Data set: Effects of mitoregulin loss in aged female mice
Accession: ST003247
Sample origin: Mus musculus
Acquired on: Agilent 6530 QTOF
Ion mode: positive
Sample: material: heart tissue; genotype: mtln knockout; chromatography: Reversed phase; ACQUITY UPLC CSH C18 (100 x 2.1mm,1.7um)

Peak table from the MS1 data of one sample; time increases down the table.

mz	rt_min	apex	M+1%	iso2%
613.268	0.70	2.3e3	-	-
240.149	0.71	1.7e3	-	-
521.335	0.72	2.5e4	31	34
199.158	0.72	4.3e3	-	-
565.362	0.72	1.8e3	-	-
171.126	0.73	3.7e3	27	-
804.514	0.73	3.3e3	57	45
319.541	0.73	2.6e3	-	-
337.218	0.74	1.2e4	43	-
271.526	0.74	1.1e4	43	-
249.155	0.74	9.1e3	-	-
340.746	0.74	8.3e3	41	-
413.260	0.74	8.0e3	-	-
258.109	0.74	5.4e3	-	-
244.687	0.74	5.1e3	-	-
228.178	0.74	5.1e3	26	-
345.235	0.74	4.7e3	-	-
150.111	0.74	4.1e3	-	-
144.101	0.74	3.8e3	-	-
616.429	0.74	3.5e3	35	-
215.149	0.74	3.4e3	-	-
207.133	0.74	3.3e3	30	-
357.215	0.74	3.1e3	-	-
558.408	0.74	2.6e3	-	-
250.692	0.74	2.5e3	-	-
477.306	0.74	2.2e3	36	-
293.191	0.76	2.0e4	32	-
812.564	0.76	1.6e4	48	15
242.176	0.76	1.6e4	47	-
304.866	0.76	1.1e4	57	-
257.520	0.76	7.6e3	-	-
428.801	0.76	4.5e3	56	-
455.347	0.76	4.4e3	37	-
287.211	0.76	3.8e3	31	-
334.764	0.76	2.9e3	-	-
680.483	0.76	2.2e3	45	-
365.212	0.76	2.2e3	-	-
573.409	0.76	2.2e3	43	-
262.162	0.76	2.0e3	-	-
154.058	0.77	2.5e4	5	-
